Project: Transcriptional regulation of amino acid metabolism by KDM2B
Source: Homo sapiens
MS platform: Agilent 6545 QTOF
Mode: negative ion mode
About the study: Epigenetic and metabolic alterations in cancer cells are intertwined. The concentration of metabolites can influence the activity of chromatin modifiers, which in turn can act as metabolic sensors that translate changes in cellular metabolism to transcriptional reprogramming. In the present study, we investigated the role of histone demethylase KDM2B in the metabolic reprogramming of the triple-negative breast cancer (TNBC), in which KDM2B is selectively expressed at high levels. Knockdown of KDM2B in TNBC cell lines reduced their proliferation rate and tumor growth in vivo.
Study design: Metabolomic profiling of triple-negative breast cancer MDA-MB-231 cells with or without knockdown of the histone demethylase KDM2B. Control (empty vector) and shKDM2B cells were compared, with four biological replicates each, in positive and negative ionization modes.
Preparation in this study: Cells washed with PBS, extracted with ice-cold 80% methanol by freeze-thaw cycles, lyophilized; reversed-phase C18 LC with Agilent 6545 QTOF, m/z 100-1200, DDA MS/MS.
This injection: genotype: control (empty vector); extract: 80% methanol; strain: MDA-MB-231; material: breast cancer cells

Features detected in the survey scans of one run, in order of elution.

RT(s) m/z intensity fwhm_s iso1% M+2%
80 805.9757 3.0e5 6 25 26
80 213.0100 2.8e5 3 - -
80 384.7178 2.2e5 6 - -
80 587.0301 2.2e5 19 - -
80 149.0444 2.2e5 8 - -
80 287.0524 2.2e5 9 - -
80 242.9842 2.1e5 3 - -
80 234.9923 1.5e5 4 - -
80 442.6773 1.5e5 6 - -
80 863.9317 1.4e5 7 32 66
80 418.9289 1.3e5 8 - -
80 224.9331 1.0e5 8 - -
80 382.7216 9.7e4 6 - -
80 178.0362 9.5e4 4 - -
80 537.3871 9.0e4 4 - -
80 342.7339 8.9e4 7 - -
80 480.4504 8.7e4 6 - -
80 568.3882 7.8e4 6 59 -
80 289.0697 7.6e4 6 - -
80 246.9155 7.6e4 7 - -
80 597.3673 7.5e4 6 - -
80 541.4294 7.0e4 5 - -
80 296.9927 6.5e4 3 - -
80 578.3569 6.5e4 6 - -
80 564.6337 6.4e4 6 - -
80 404.9997 6.0e4 3 - -
80 586.6154 5.6e4 4 - -
80 558.5944 5.4e4 4 - -
80 278.9613 5.2e4 3 - -
80 460.6479 4.9e4 4 - -
80 115.9193 4.6e4 5 - -
80 439.7209 4.4e4 4 - -
80 821.9479 3.9e4 5 - -
80 542.8919 3.5e4 6 - -
81 360.9713 2.8e5 8 - -
81 274.1048 1.4e5 7 - -
81 460.9545 7.9e4 7 - -
81 538.3867 7.3e4 4 78 -
81 644.9900 7.2e4 9 - -
81 921.8925 6.0e4 4 - -
81 540.8934 5.4e4 4 - -
81 240.0022 5.4e4 4 - -
81 294.9478 5.0e4 3 - -
81 202.0714 4.7e4 4 - -
82 425.0812 2.4e5 5 - -
82 801.9326 2.2e5 6 27 106
82 656.0761 1.5e5 8 - -
82 861.8878 1.1e5 4 - -
82 482.9350 1.1e5 5 - -
82 148.0061 1.1e5 4 - -
82 717.0178 1.0e5 4 57 -
82 207.8360 9.7e4 6 - -
82 114.0546 9.1e4 10 - -
82 226.9489 9.0e4 7 - -
82 508.4092 8.7e4 6 - -
82 447.0628 8.4e4 4 - -
82 208.0280 8.0e4 6 - -
82 566.3678 7.8e4 5 - -
82 715.9948 7.6e4 4 - -
82 560.5914 6.8e4 5 - -
82 714.9947 6.6e4 3 - -
82 638.0646 6.0e4 4 - -
82 535.3674 6.0e4 3 - -
82 819.9035 5.5e4 3 - -
82 567.0521 5.4e4 7 - -
82 479.4289 5.2e4 5 - -
82 765.9548 4.4e4 3 - -
82 737.0252 4.4e4 4 - -
82 919.8475 4.1e4 3 - -
82 775.9741 4.1e4 3 - -
82 140.9116 2.4e5 6 - -
82 116.9272 2.2e5 5 - -
82 278.8297 2.1e5 6 - -
82 657.0373 2.0e5 6 50 -
82 628.5573 2.0e5 4 - -
82 89.0230 1.9e5 10 - -
82 424.9775 1.7e5 20 - -
82 280.8266 1.0e5 4 - -
82 707.9963 9.4e4 6 - -
82 644.0306 9.1e4 5 - -
82 205.8390 8.9e4 6 - -
82 701.9900 8.3e4 6 - -
82 859.8919 8.1e4 4 - -
82 677.0466 7.9e4 4 - -
82 577.3569 6.4e4 4 - -
82 536.3659 6.2e4 4 - -
82 688.5384 6.1e4 4 - -
82 923.8878 5.7e4 4 - -
82 338.7857 5.7e4 6 - -
82 409.0756 5.4e4 4 - -
82 607.5445 4.9e4 4 - -
82 636.0449 4.8e4 4 - -
82 759.9482 4.7e4 4 - -
82 548.3782 4.7e4 4 - -
82 607.3362 4.5e4 4 - -
82 308.9779 4.1e4 4 - -
82 580.1658 4.1e4 6 - -
82 506.3872 4.0e4 3 - -
82 519.3988 4.0e4 4 - -
82 761.9458 3.9e4 4 - -
83 218.8733 1.9e5 6 - -
83 696.0462 1.2e5 5 - -
83 176.0363 9.5e4 5 - -
83 228.9024 9.2e4 3 - -
83 418.1125 8.1e4 6 - -
83 238.9311 6.2e4 3 - -
83 201.0525 5.4e4 3 - -
83 119.9455 4.9e4 5 - -
83 588.0330 4.1e4 6 - -
83 249.9923 3.8e4 3 - -
84 587.9271 2.5e5 13 - -
84 162.0397 1.6e5 4 - -
84 727.8688 1.1e5 11 - -
84 357.1043 8.2e4 4 - -
84 601.0087 7.6e4 6 - -
84 655.0681 7.1e4 7 - -
85 189.0204 2.8e5 3 - -
85 538.0317 2.6e5 3 35 -
85 669.9118 2.3e5 10 - -
85 192.0328 1.9e5 5 - -
85 595.9578 1.9e5 12 - -
85 247.0934 1.7e5 4 - -
85 609.9082 1.5e5 13 - -
85 158.0132 1.5e5 5 - -
85 621.8812 1.2e5 3 - -
85 326.0650 1.1e5 3 - -
85 623.8783 1.1e5 3 - -
85 162.9769 1.0e5 7 - -
85 555.9881 8.4e4 6 - -
85 596.9896 8.2e4 3 - -
85 229.0824 6.8e4 4 - -
85 1020.9441 5.9e4 5 - -
85 622.0682 5.0e4 6 - -
85 640.0040 4.6e4 3 - -
85 88.0025 4.3e4 3 - -
85 567.9638 3.3e5 3 - -
85 616.0243 3.2e5 3 - -
85 243.0274 3.0e5 3 - -
85 517.9672 2.9e5 3 - -
85 456.0762 2.8e5 4 36 -
85 515.9904 2.7e5 4 - -
85 565.9199 2.6e5 5 - -
85 566.0516 2.5e5 22 - -
85 386.0169 2.3e5 3 - -
85 498.9785 2.0e5 3 - -
85 575.9512 2.0e5 4 - -
85 380.0033 1.9e5 3 - -
85 554.0094 1.8e5 3 - -
85 514.0255 1.8e5 2 - -
85 638.0046 1.7e5 3 - -
85 998.9640 1.4e5 4 - -
85 573.9502 1.3e5 3 - -
85 290.0882 1.3e5 2 - -
85 487.9884 1.2e5 5 - -
85 211.0006 1.2e5 3 - -
85 476.0225 1.2e5 3 - -
85 678.0234 1.2e5 3 - -
85 627.9225 1.1e5 4 - -
85 438.0826 1.0e5 3 - -
85 528.4735 9.3e4 3 - -
85 700.0054 7.5e4 3 - -
85 518.4689 7.3e4 3 - -
85 336.0510 7.0e4 5 - -
85 539.1383 3.8e4 4 - -
86 132.0291 3.4e5 3 - -
86 477.9828 3.3e5 3 39 -
86 976.9812 3.0e5 4 39 -
86 869.0492 3.0e5 3 - -
86 891.0307 2.4e5 3 - -
86 119.0337 2.2e5 6 - -
86 403.9988 1.8e5 13 - -
86 543.9447 1.7e5 11 - -
86 465.9824 1.3e5 6 - -
86 539.9939 1.3e5 4 - -
86 233.0774 1.2e5 3 - -
86 345.0156 1.2e5 3 - -
86 949.0137 1.1e5 3 - -
86 207.0503 9.9e4 27 - -
86 1034.9649 9.4e4 6 - -
86 913.1569 7.3e4 3 - -
86 741.4871 7.0e4 3 - -
86 1012.9848 6.5e4 5 - -
86 1077.0690 5.5e4 3 - -
86 576.0763 4.9e4 3 - -
86 265.0372 3.9e4 3 - -
87 267.0358 3.7e5 3 - -
87 521.9829 1.5e5 9 - -
87 504.0849 1.3e5 3 - -
87 714.0673 1.2e5 3 - -
87 701.9836 1.1e5 4 - -
87 497.1021 1.1e5 3 - -
87 623.0597 1.1e5 2 - -
87 645.0401 9.8e4 3 - -
87 764.0499 9.5e4 4 - -
87 604.9685 6.0e4 5 - -
87 994.9860 6.0e4 3 - -
87 745.9068 5.2e4 5 - -
87 122.0233 4.5e4 8 - -
87 294.0050 4.4e4 3 - -
87 499.9752 3.7e5 6 12 29
87 479.0330 3.7e5 3 - -
87 598.0219 3.5e5 3 - -
87 346.9767 3.4e5 3 - -
87 463.9996 3.4e5 6 - -
87 310.9995 3.4e5 3 - -
87 230.9908 2.9e5 4 - -
87 563.9530 2.7e5 3 - -
87 445.0209 2.2e5 3 - -
87 408.9764 2.1e5 3 - -
87 762.0770 1.7e5 3 24 -
87 561.9773 1.6e5 5 - -
87 485.1011 1.4e5 6 - -
87 830.0243 1.2e5 3 - -
87 750.0582 1.1e5 3 - -
87 626.9503 1.1e5 6 - -
87 784.0604 1.0e5 4 - -
87 852.0077 1.0e5 3 - -
87 772.0409 9.8e4 2 - -
87 304.9910 9.6e4 2 - -
87 620.0013 9.6e4 3 - -
87 102.0182 9.0e4 6 - -
87 1056.9495 8.5e4 5 - -
87 725.0054 6.9e4 3 - -
87 746.9894 6.7e4 3 - -
87 350.9494 6.5e4 3 - -
87 800.0277 6.1e4 4 - -
87 1078.9284 6.0e4 5 - -
87 206.9458 5.3e4 3 - -
87 781.9530 4.4e4 3 - -
88 253.9867 3.3e5 4 - -
88 272.9104 2.9e5 3 - -
88 250.9285 2.8e5 5 - -
88 705.9558 2.3e5 3 - -
88 421.0064 2.2e5 4 - -
88 222.9829 2.0e5 3 - -
88 126.0183 1.6e5 4 - -
88 382.9843 1.6e5 4 - -
88 391.0158 1.5e5 4 - -
88 216.0190 1.4e5 5 - -
88 238.9573 1.3e5 3 - -
88 255.9841 1.3e5 4 - -
88 348.9732 1.3e5 3 - -
88 504.9429 9.8e4 14 - -
88 404.9349 9.1e4 3 - -
88 438.9468 8.0e4 4 - -
88 98.9543 7.8e4 6 - -
88 873.9879 7.7e4 3 - -
88 613.9289 7.7e4 3 - -
88 372.9321 7.5e4 4 - -
88 315.9874 7.3e4 4 - -
88 312.9289 7.1e4 4 - -
88 567.0527 6.7e4 10 - -
88 566.9212 5.1e4 4 - -
88 510.0040 4.9e4 5 - -
88 392.8692 4.8e4 3 - -
88 234.0299 4.5e4 4 - -
88 576.9585 4.2e4 8 - -
89 302.0495 2.8e5 4 - -
89 235.0264 2.4e5 4 - -
89 190.0170 2.1e5 7 - -
89 111.0185 1.9e5 6 - -
89 328.8714 1.6e5 4 - -
89 297.0704 1.3e5 4 - -
89 280.9421 9.9e4 3 - -
89 308.8872 9.6e4 4 - -
89 306.8896 9.0e4 3 - -
89 579.9148 7.0e4 4 - -
89 201.9879 6.6e4 4 - -
89 360.0072 6.5e4 3 - -
89 311.9458 6.4e4 4 - -
89 518.1001 6.1e4 4 - -
89 370.8877 5.1e4 3 - -
89 581.9160 4.8e4 4 - -
89 675.0230 4.5e4 4 - -
89 568.9186 3.9e4 6 - -
89 355.0287 3.7e4 4 - -
89 767.8883 3.7e4 4 - -
89 288.0532 2.6e5 4 - -
89 261.9633 2.1e5 4 - -
89 266.0050 2.0e5 4 - -
89 496.1176 1.2e5 4 - -
89 244.0222 1.1e5 5 - -
89 182.0215 1.1e5 4 - -
89 697.0050 4.6e4 4 - -
90 206.0009 2.7e5 4 - -
90 112.0390 2.4e5 6 - -
90 286.0701 1.3e5 4 - -
90 192.0329 1.2e5 4 - -
90 263.9604 1.2e5 4 - -
90 104.0338 9.3e4 6 - -
90 247.9763 7.6e4 6 - -
90 321.9183 6.3e4 4 - -
90 271.9919 6.1e4 4 - -
90 319.9214 5.4e4 4 - -
90 725.8254 5.0e4 4 - -
90 384.7180 4.7e4 6 - -
90 230.0472 4.7e4 3 - -
90 269.9587 4.6e4 4 - -
91 189.0332 2.8e5 3 - -
91 210.8417 2.7e5 8 - -
91 159.0093 2.6e5 11 - -
91 665.8707 2.0e5 11 - -
91 218.8733 1.6e5 8 - -
91 278.8297 1.6e5 7 - -
91 330.8017 1.5e5 5 - -
91 222.9150 1.4e5 7 - -
91 274.8868 1.4e5 6 - -
91 220.8702 1.2e5 9 - -
91 276.8321 1.2e5 6 - -
91 326.7591 1.1e5 5 - -
91 288.8588 1.1e5 8 - -
91 667.8685 1.1e5 10 - -
91 262.9877 1.0e5 4 - -
91 388.7590 8.1e4 4 - -
91 280.8266 7.7e4 6 - -
91 608.9142 7.7e4 6 - -
91 601.9034 5.6e4 12 - -
91 314.8351 4.8e4 7 - -
91 707.9970 4.7e4 6 - -
91 723.8294 4.6e4 6 - -
91 338.7855 4.3e4 5 - -
91 598.9417 4.3e4 8 - -
91 785.8294 4.1e4 4 - -
91 589.5062 3.9e4 8 - -
91 675.8995 3.9e4 7 - -
91 662.1024 3.9e4 4 - -
91 137.0231 3.8e4 15 - -
91 352.7836 3.5e4 4 - -
92 214.8830 3.2e5 7 - -
92 215.0322 3.0e5 6 - -
92 231.0983 2.9e5 4 - -
92 270.7980 2.8e5 5 - -
92 266.8041 2.7e5 6 - -
92 272.8426 2.4e5 5 - -
92 162.8379 2.1e5 8 - -
92 208.8444 2.1e5 6 - -
92 160.8407 2.0e5 9 - -
92 198.9172 1.8e5 9 - -
92 173.0555 1.2e5 3 - -
92 230.8993 1.1e5 7 - -
92 296.8896 1.1e5 6 - -
92 506.1568 1.0e5 4 - -
92 236.8655 9.0e4 8 - -
92 743.9739 7.3e4 8 26 65
92 332.8457 7.3e4 5 - -
92 324.7623 6.7e4 6 - -
92 284.7746 5.9e4 7 - -
92 294.8243 5.7e4 5 - -
92 301.0176 5.3e4 4 - -
92 336.7883 5.2e4 5 - -
92 290.0885 5.1e4 4 - -
92 258.8732 4.7e4 8 - -
92 364.8780 4.5e4 6 - -
92 359.1680 4.4e4 4 - -
92 354.8490 4.0e4 6 - -
92 290.9035 3.7e4 6 - -
92 392.8021 3.5e4 6 - -
92 235.0392 2.5e5 4 - -
92 215.9911 2.2e5 3 - -
92 178.0168 1.9e5 4 - -
92 140.9116 1.7e5 8 - -
92 238.9311 1.6e5 8 - -
92 194.0579 1.6e5 4 - -
92 228.9023 1.6e5 8 - -
92 166.0267 1.2e5 3 - -
92 256.8761 1.2e5 10 - -
92 306.9187 1.1e5 6 - -
92 298.8873 9.6e4 7 - -
92 119.9454 7.9e4 8 - -
92 316.9475 7.6e4 8 - -
92 164.8349 7.5e4 8 - -
92 199.0370 7.4e4 4 - -
92 342.8688 7.4e4 4 - -
92 340.8715 7.3e4 4 - -
92 244.8973 6.9e4 8 - -
92 390.7573 6.3e4 4 - -
92 687.0189 6.3e4 8 - -
92 170.8321 5.9e4 6 - -
92 292.8271 5.1e4 7 - -
92 225.9857 5.0e4 9 - -
92 386.7155 5.0e4 6 - -
92 356.8457 5.0e4 8 - -
92 384.9345 4.3e4 6 - -
92 374.9066 4.1e4 8 - -
92 402.8720 4.0e4 4 - -
92 717.9559 4.0e4 3 - -
92 346.8174 3.9e4 6 - -
92 400.8271 3.9e4 4 - -
92 297.9562 3.7e4 3 - -
92 366.8744 3.6e4 6 - -
93 264.9731 3.3e5 4 - -
93 226.9514 2.2e5 3 - -
93 282.9137 2.1e5 4 - -
93 286.9550 1.7e5 4 - -
93 284.9100 1.5e5 4 - -
93 117.0179 1.4e5 11 - -
93 175.0045 1.1e5 8 - -
93 313.0176 8.3e4 4 - -
93 344.9139 7.5e4 5 - -
93 335.0002 6.7e4 4 - -
